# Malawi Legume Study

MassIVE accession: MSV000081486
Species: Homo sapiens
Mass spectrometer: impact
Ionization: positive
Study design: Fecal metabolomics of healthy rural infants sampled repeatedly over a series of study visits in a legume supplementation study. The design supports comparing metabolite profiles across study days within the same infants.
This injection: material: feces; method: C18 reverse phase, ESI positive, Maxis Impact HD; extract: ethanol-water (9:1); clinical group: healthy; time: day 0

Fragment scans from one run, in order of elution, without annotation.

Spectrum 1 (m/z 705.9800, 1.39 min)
200.085:6 227.945:7 272.957:6 287.942:7 393.969:7 400.040:6 478.994:6 563.637:8 602.020:28 617.937:7 622.019:16 637.977:8 638.808:6 641.019:8 644.010:100 645.002:14 645.939:7 705.984:71

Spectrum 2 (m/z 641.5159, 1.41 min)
185.952:9 245.956:10 288.907:10 373.962:9 415.986:18 436.976:13 439.933:11 480.037:10 501.941:10 517.992:11 522.011:16 540.007:16 582.026:12 588.786:9 597.965:15 601.619:9 602.025:100 603.030:29

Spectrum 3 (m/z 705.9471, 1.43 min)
159.001:5 191.958:4 292.911:5 331.945:5 346.883:5 351.966:6 365.001:5 507.281:6 580.944:5 582.015:7 602.023:41 622.023:13 641.011:9 644.012:100 645.014:22 658.977:5 685.960:5 685.998:5

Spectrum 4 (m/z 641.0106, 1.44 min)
241.083:4 247.933:5 371.965:4 373.968:6 455.982:5 521.998:8 540.961:6 556.693:4 582.021:9 601.906:6 602.022:45 603.019:7 603.576:4 606.670:4 623.028:5 630.994:6 637.975:5 641.002:100

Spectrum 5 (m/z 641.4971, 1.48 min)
183.958:16 269.937:14 311.933:11 313.895:11 383.111:11 455.992:22 477.173:14 479.983:24 488.144:13 518.001:21 582.022:27 597.965:13 602.027:100 603.034:40 631.485:11 635.369:12 637.980:21 641.501:36

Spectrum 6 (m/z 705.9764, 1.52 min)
84.958:6 123.994:6 246.880:7 288.927:6 294.901:6 374.000:7 413.972:5 456.000:5 491.956:6 582.027:14 602.023:27 623.033:7 642.959:5 643.939:10 644.011:100 645.016:30 685.534:6 705.978:51

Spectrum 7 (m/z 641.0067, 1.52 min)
207.950:8 225.083:8 245.932:6 333.010:7 373.962:10 400.951:7 435.980:7 455.982:6 479.992:8 517.993:14 521.997:7 581.046:6 582.012:14 602.027:69 603.016:15 617.970:7 637.968:9 641.005:100

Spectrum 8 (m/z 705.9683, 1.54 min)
253.968:7 351.978:6 394.975:6 398.023:8 421.349:7 472.918:7 519.008:11 532.058:7 587.048:6 602.014:30 610.959:6 622.021:8 637.964:7 641.001:20 644.010:100 645.011:15 666.970:7 704.005:7

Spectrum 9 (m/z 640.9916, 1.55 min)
188.009:10 255.733:10 292.010:11 349.002:12 455.996:8 476.831:10 480.341:8 496.971:7 514.010:9 520.023:7 538.006:10 538.075:9 561.997:20 579.460:8 602.027:100 603.020:8 622.026:8 638.762:7

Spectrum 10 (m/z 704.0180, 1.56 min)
277.903:8 309.949:10 330.998:7 338.939:8 487.051:6 488.150:7 510.818:6 580.924:7 602.023:29 603.048:7 622.021:18 623.055:7 631.998:8 644.008:100 645.001:16 646.005:7 664.942:7 682.561:6

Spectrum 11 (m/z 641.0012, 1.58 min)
164.015:6 164.970:6 246.924:6 273.974:6 352.949:6 371.974:5 398.888:5 425.947:5 450.851:5 501.993:10 518.036:5 521.997:7 574.777:5 582.015:8 602.028:42 603.030:8 622.025:8 641.002:100

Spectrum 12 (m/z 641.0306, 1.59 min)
191.957:6 247.932:10 261.065:6 263.953:7 289.943:6 341.042:7 395.965:7 418.996:7 439.979:9 455.988:7 517.996:10 519.996:7 597.961:6 602.026:100 603.021:12 637.984:7 638.996:7 639.107:7

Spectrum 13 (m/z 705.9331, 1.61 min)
84.959:5 133.102:7 248.009:5 289.945:6 380.887:7 496.418:7 529.993:6 558.000:6 577.017:7 602.017:16 622.017:5 643.897:9 644.010:100 645.013:21 645.922:5 657.965:9 658.000:9 685.971:7

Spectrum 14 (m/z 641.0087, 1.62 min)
245.933:16 248.921:16 410.134:9 455.993:22 477.989:10 518.000:29 536.333:11 542.006:13 562.010:13 582.035:20 583.014:17 597.958:12 601.957:12 602.024:81 603.016:14 622.019:9 637.972:9 641.002:100

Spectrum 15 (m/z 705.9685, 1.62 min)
98.981:5 311.944:4 370.012:5 436.923:4 449.132:4 455.984:6 485.911:4 541.002:5 562.106:6 582.016:5 587.959:4 590.942:6 602.013:7 623.025:5 644.010:100 645.002:14 650.006:5 685.983:6

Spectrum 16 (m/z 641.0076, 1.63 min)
125.972:3 246.914:3 286.933:4 318.085:4 318.925:3 319.998:4 382.834:3 437.828:5 455.986:7 517.998:6 540.980:3 592.505:4 601.927:3 602.020:34 603.022:10 617.829:4 638.003:4 641.001:100

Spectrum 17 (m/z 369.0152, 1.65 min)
139.983:28 227.141:46 269.989:30 272.905:35 288.083:27 289.957:42 336.043:32 338.730:42 339.002:100 339.228:30 348.757:57 352.078:32 357.383:32 357.997:32 358.023:30 367.140:28 367.200:28 369.013:54

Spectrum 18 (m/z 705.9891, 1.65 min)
205.977:9 207.977:12 266.921:8 414.953:13 426.898:8 520.005:12 541.460:10 582.016:10 601.969:9 602.023:23 622.026:11 637.957:9 640.995:8 644.012:100 644.964:11 645.013:36 675.832:8 705.979:45

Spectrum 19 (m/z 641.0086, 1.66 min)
148.959:7 347.976:8 455.992:7 459.983:9 466.417:7 520.001:9 521.137:7 538.003:8 539.165:9 542.012:10 562.000:8 569.519:9 602.021:77 603.024:17 617.969:11 622.219:8 637.972:10 641.005:100

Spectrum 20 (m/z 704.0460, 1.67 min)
140.065:4 246.925:5 291.983:4 393.973:4 436.013:6 518.016:6 569.257:5 582.009:5 592.854:4 601.992:7 602.031:19 603.033:4 622.042:12 623.060:5 643.940:4 644.009:100 645.023:20

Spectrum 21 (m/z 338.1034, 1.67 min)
198.945:43 224.937:60 225.884:55 229.146:50 247.046:43 263.235:43 277.034:40 286.947:55 309.961:40 313.204:52 331.216:100 336.074:74

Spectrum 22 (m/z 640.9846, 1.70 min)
188.016:10 204.069:8 251.945:8 349.042:9 355.012:8 393.965:10 419.980:8 455.988:11 500.007:11 501.991:10 518.000:14 522.013:14 562.007:15 582.023:24 583.025:9 583.052:9 602.025:100 603.027:15

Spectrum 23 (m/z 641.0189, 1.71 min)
194.965:11 204.971:17 207.957:16 288.933:14 326.076:12 330.933:12 331.953:12 371.973:12 396.157:14 479.981:17 518.004:15 538.018:11 582.007:27 582.390:17 597.976:12 602.030:100 603.025:20 622.010:14

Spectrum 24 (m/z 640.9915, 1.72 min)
83.021:8 158.930:8 169.062:8 226.176:9 246.928:12 265.944:14 289.953:13 314.947:9 373.959:28 393.967:9 420.143:10 459.998:7 497.999:7 518.001:12 577.974:12 582.017:19 602.023:100 617.959:8

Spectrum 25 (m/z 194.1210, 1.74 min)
123.049:10 135.000:18 135.045:34 136.051:7 170.965:6 177.071:10 178.988:8 179.960:8 194.118:100

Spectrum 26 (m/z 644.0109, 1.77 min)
223.925:1 228.972:1 311.949:1 318.700:1 407.918:1 479.996:1 526.035:1 540.006:1 582.017:2 602.019:13 622.028:2 637.982:1 640.437:1 641.001:20 641.255:1 641.507:7 642.004:3 644.010:100

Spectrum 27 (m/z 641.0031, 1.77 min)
125.995:6 248.053:5 249.982:8 307.784:6 331.955:15 393.968:12 476.994:5 499.869:6 531.621:5 538.010:7 540.012:6 542.002:11 562.001:10 582.022:11 602.023:44 603.031:12 637.979:6 641.001:100

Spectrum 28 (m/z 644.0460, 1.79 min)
185.946:7 220.949:6 278.991:7 309.201:6 322.940:6 352.953:10 435.976:6 501.982:7 518.004:12 538.008:7 541.995:10 562.021:8 562.058:9 582.024:14 602.029:84 641.003:100 641.496:22 642.292:7

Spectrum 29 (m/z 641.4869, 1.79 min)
228.912:8 232.148:7 247.900:8 287.953:9 308.951:10 328.142:8 355.958:8 393.967:18 455.988:11 457.987:8 499.985:8 540.011:9 562.009:10 582.029:9 599.511:14 602.026:100 603.034:23 637.967:10

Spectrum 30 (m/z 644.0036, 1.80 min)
232.923:2 250.980:2 254.928:2 350.949:3 479.986:2 485.489:2 518.012:2 538.000:2 540.011:2 542.005:2 562.001:2 582.041:5 602.024:19 603.044:2 622.038:2 641.001:22 641.501:11 644.010:100

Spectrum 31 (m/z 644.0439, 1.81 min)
243.939:14 246.935:11 290.921:22 435.978:14 455.979:12 477.986:18 498.014:14 521.979:17 539.988:12 562.009:12 582.018:13 582.997:12 602.024:100 603.027:13 622.031:20 641.000:90 641.512:53 642.516:12

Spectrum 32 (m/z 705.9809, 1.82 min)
144.070:8 185.952:7 232.918:7 268.892:7 437.256:7 443.900:7 525.137:7 527.868:8 538.001:8 582.011:9 593.972:10 602.020:35 622.061:9 644.014:100 645.026:19 646.019:8 685.963:13 705.978:74

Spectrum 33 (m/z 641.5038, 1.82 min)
183.972:12 302.889:12 308.906:10 314.944:15 318.712:12 329.962:14 352.955:10 391.928:11 395.968:14 455.988:13 520.016:12 542.010:12 562.014:17 581.992:18 582.013:21 583.009:12 602.018:100 641.507:51

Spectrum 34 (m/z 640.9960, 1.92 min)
149.945:8 183.960:8 247.936:9 254.922:12 326.999:9 385.044:9 393.970:10 499.990:9 510.851:9 518.002:12 539.972:11 541.999:10 543.011:10 582.018:23 602.026:100 603.035:19 619.060:9 622.020:9

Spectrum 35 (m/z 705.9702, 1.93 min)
292.103:9 357.861:8 445.238:11 469.885:8 529.532:10 558.955:7 573.686:7 602.024:32 622.030:14 644.010:100 645.009:26 646.021:17 657.999:9 675.989:7 685.972:10 704.094:7 704.218:10 705.975:71

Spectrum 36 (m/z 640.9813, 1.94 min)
170.973:12 253.938:9 270.011:10 275.945:10 365.931:11 390.754:13 416.969:10 427.053:12 463.546:10 477.272:12 508.930:12 518.002:17 571.425:11 582.009:10 597.989:12 602.023:100 603.018:13 637.971:12

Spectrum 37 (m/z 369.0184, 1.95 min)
76.973:40 162.092:46 171.017:47 185.103:46 185.957:40 206.972:41 243.940:67 247.939:100 248.923:47 268.030:43 289.952:47 299.037:46 307.105:51 307.942:40 309.003:44 327.915:46 339.008:49 349.019:44

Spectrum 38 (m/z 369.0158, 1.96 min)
145.049:30 185.950:53 229.928:33 241.958:32 243.944:47 247.924:41 275.155:30 285.052:34 296.937:46 297.970:31 303.196:34 315.013:30 322.127:33 335.116:37 349.011:100 350.010:66 358.019:37 367.134:36

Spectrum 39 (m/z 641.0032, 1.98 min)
270.986:3 286.733:3 286.928:4 309.949:4 375.966:3 393.974:6 395.476:3 456.266:4 498.002:3 538.001:4 539.997:10 582.023:10 583.015:4 601.759:4 602.025:32 603.009:4 630.992:3 641.006:100

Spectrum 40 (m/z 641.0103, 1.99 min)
182.065:5 185.948:4 225.931:4 308.011:4 335.939:4 355.943:4 455.980:3 513.506:4 516.246:4 518.004:6 538.010:4 540.006:8 562.011:4 582.012:8 583.017:4 602.018:34 603.021:7 641.006:100

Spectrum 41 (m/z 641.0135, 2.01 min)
149.945:8 165.062:7 351.966:8 371.946:7 393.983:8 455.979:9 457.990:8 506.951:8 513.028:6 518.010:9 523.584:7 563.967:9 582.027:11 597.964:10 602.021:51 603.018:7 637.980:7 641.005:100

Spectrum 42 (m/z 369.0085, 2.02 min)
119.084:31 162.092:35 247.927:59 248.976:43 266.096:40 288.981:32 297.988:36 311.954:44 334.690:35 337.998:41 339.006:47 349.010:100 355.952:43 358.009:53 359.003:53 359.944:34 360.010:36 369.013:46

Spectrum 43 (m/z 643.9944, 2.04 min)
289.982:5 354.361:5 379.246:4 570.172:4 582.009:5 601.967:9 602.027:48 603.019:6 622.032:6 640.999:100 641.090:4 641.506:19 642.004:6

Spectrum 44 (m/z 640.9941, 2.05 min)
187.033:14 245.913:14 248.980:18 289.948:13 371.964:22 455.996:28 482.515:13 503.972:17 518.005:23 520.005:15 536.680:14 542.005:29 551.477:17 562.008:26 582.016:49 583.022:14 602.024:100 603.019:14

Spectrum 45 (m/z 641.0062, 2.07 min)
125.995:8 234.987:7 254.920:7 293.980:9 307.992:10 309.952:7 353.960:10 393.976:7 518.007:12 542.005:7 562.008:6 582.016:10 583.016:9 602.024:57 602.990:6 617.973:7 637.980:13 641.004:100

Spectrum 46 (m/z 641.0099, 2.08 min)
168.069:5 171.952:4 192.982:4 196.964:6 316.950:5 344.871:5 364.175:5 371.961:8 393.971:5 457.989:4 493.945:5 520.010:5 582.028:9 602.025:50 603.027:6 603.951:5 638.980:6 641.005:100

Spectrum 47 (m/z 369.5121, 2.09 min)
84.080:39 122.993:36 151.156:40 204.977:35 219.036:35 222.075:35 245.937:68 246.918:39 247.934:81 251.959:35 271.170:38 290.984:43 308.014:71 309.003:46 331.951:38 332.955:40 343.001:38 349.001:100

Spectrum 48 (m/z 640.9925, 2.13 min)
179.925:13 181.812:24 227.072:12 242.866:13 246.923:12 288.932:12 306.990:12 310.995:13 329.970:18 417.978:12 440.847:12 455.981:14 497.999:12 527.497:12 602.020:100 603.023:16 617.967:22 632.003:12

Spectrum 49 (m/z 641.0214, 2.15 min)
247.934:11 283.950:13 288.928:11 311.956:13 331.958:11 332.040:15 356.381:11 393.962:16 417.957:10 439.508:10 518.022:10 519.997:12 562.011:23 602.023:100 603.020:13 604.026:14 617.964:16 637.970:35

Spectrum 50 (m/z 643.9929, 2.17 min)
245.936:16 246.922:9 310.906:8 329.965:10 383.443:9 394.979:9 415.970:9 440.975:10 518.002:22 522.001:12 541.999:13 602.019:100 603.027:16 637.997:17 641.001:94 641.503:59 641.848:10 642.008:24

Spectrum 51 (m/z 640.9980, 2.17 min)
229.119:7 252.863:7 312.947:8 322.992:7 326.846:8 331.956:10 393.972:9 395.101:8 453.974:8 455.982:9 516.723:8 518.006:9 540.009:10 597.013:7 602.022:48 617.975:12 637.952:12 641.001:100

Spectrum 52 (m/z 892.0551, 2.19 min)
156.014:30 229.916:5 271.031:70 272.034:15 540.010:7 622.030:100 623.033:20 624.032:7 626.206:5 636.203:4 658.407:4 766.858:4

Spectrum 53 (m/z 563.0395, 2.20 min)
86.096:7 138.955:9 157.016:7 195.049:14 195.083:9 197.025:12 199.958:10 246.844:8 271.025:13 273.998:8 293.013:100 294.245:8 295.016:16 306.910:7 315.006:7 387.855:7 421.924:8 480.905:8

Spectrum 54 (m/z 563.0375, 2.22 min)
129.098:5 195.972:4 221.049:6 271.033:15 293.014:100 294.017:17 295.006:18 311.020:18 313.001:5 346.022:7 363.012:5 399.075:4 441.085:6 476.477:5 491.018:4 507.232:4 517.018:5 538.101:4

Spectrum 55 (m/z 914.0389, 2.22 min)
293.013:100 294.016:25 295.012:8 311.026:9 360.984:7 363.017:7 486.948:8 553.533:7 556.938:7 597.515:7 609.436:7 622.010:8 630.034:7 644.022:9 652.980:7 663.497:12 671.954:7 809.950:7

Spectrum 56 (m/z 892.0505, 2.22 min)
156.011:21 270.992:4 271.032:48 272.033:9 273.025:5 540.002:4 622.029:100 623.032:12

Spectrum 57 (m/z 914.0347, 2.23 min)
132.050:7 271.042:7 293.016:100 294.021:18 295.014:8 311.027:15 452.977:6 473.945:6 544.854:7 566.395:8 622.031:8 644.006:37 645.034:7 678.253:6 699.433:8 730.912:6 765.481:6 859.888:6

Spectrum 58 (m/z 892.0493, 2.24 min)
156.012:26 271.032:59 272.031:11 273.027:8 287.949:5 331.953:5 475.996:4 540.008:10 622.027:100 623.034:19

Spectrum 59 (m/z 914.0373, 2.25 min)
204.090:6 293.016:100 294.017:15 295.003:13 311.027:8 456.913:8 487.936:7 515.620:6 595.960:7 622.024:12 623.023:7 624.099:6 644.002:12 645.024:9 651.658:7 712.746:7 737.496:7 806.455:8

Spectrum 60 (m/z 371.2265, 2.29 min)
89.060:62 119.087:16 133.087:100 177.113:23 243.931:25 247.931:33 249.909:16 288.937:16 310.217:17 313.202:19 313.938:23 330.790:22 333.959:23 339.695:17 349.001:40 351.900:27 358.015:45 371.230:74

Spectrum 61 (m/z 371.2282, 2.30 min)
89.061:67 133.057:35 133.086:100 148.161:52 177.111:45 198.948:37 212.913:44 229.924:48 269.989:33 271.929:33 291.940:37 298.992:33 339.008:70 347.319:43 348.802:37 349.014:94 354.950:38 371.230:80

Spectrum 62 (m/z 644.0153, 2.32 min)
254.925:2 287.320:1 289.967:1 455.981:1 517.994:2 521.998:1 562.011:2 582.019:3 597.966:1 602.021:9 603.025:2 622.042:2 639.940:2 640.893:2 641.007:15 641.504:9 642.008:4 644.009:100

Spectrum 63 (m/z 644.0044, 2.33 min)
329.966:2 540.009:2 541.999:2 582.020:4 602.020:17 603.019:4 637.979:3 641.004:44 641.500:6 642.011:3 644.012:100

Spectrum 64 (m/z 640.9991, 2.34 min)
207.950:12 218.820:8 224.963:8 246.921:12 247.932:13 271.935:9 371.959:8 373.964:8 520.001:9 532.317:8 540.004:9 562.007:11 582.018:14 602.023:73 603.024:10 622.025:14 637.988:12 641.005:100

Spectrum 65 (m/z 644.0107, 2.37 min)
210.984:2 244.790:2 338.409:2 455.995:3 502.001:2 518.005:3 519.993:2 540.009:2 582.016:5 583.021:2 602.022:16 603.029:3 622.059:2 641.001:39 641.501:9 641.941:2 642.500:2 644.012:100

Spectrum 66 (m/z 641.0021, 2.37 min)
247.933:8 311.951:8 329.010:7 353.955:12 393.889:7 455.997:8 476.001:8 540.002:8 562.012:14 582.020:14 586.554:7 602.022:60 603.023:11 604.020:7 622.026:13 637.977:11 638.733:7 641.001:100

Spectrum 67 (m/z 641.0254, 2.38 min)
170.968:13 228.977:22 250.980:10 312.972:11 373.959:13 390.331:20 517.994:24 538.002:15 540.010:16 562.018:17 562.825:14 582.033:17 598.853:13 599.422:10 601.558:11 602.026:100 603.031:12 609.853:10

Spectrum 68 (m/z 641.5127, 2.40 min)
129.868:8 196.056:7 254.928:8 294.059:10 298.911:8 309.947:7 373.965:11 435.984:9 500.004:7 517.989:11 540.016:8 544.168:7 548.690:9 582.024:13 602.024:100 603.025:11 603.064:7 622.000:10

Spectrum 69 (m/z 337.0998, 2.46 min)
84.957:2 85.030:2 118.064:3 192.101:4 201.085:2 209.084:3 214.928:3 229.108:2 230.125:2 275.993:3 280.131:2 288.934:2 289.904:3 291.193:2 292.170:3 300.890:3 335.153:3 337.102:100

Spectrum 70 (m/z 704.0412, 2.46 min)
84.959:13 143.002:8 329.016:8 392.004:11 416.727:8 426.932:7 446.738:10 527.757:10 529.997:8 578.885:7 602.020:55 622.039:36 639.954:8 641.006:22 644.012:100 645.013:9 650.505:10 665.291:8

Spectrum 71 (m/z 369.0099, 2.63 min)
127.988:34 185.957:46 229.923:46 230.972:35 246.109:41 247.937:84 254.080:37 254.924:49 290.926:62 325.976:45 332.943:65 338.070:40 339.223:65 349.005:100 350.016:52 356.861:40 357.433:48 360.019:91

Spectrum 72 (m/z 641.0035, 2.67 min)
186.132:9 213.128:20 239.027:8 246.985:9 264.968:8 287.956:11 313.005:10 413.985:10 507.067:8 538.023:13 541.999:9 582.013:11 602.025:63 603.020:10 615.667:9 617.976:11 631.037:12 641.003:100

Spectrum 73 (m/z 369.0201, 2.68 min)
95.087:100 140.067:52 242.082:63 243.938:60 247.936:56 257.991:58 267.125:79 281.809:67 287.947:85 301.997:56 313.941:90 318.998:56 329.723:71 339.002:58 349.009:71 355.951:60 360.891:60 369.024:69

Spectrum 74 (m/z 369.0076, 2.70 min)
86.099:90 204.973:71 229.923:60 247.934:98 269.888:62 269.944:83 275.045:60 276.274:67 319.697:60 327.989:67 331.168:79 338.416:100 338.995:71 347.423:60 348.021:69 358.008:79 360.007:67 367.172:73
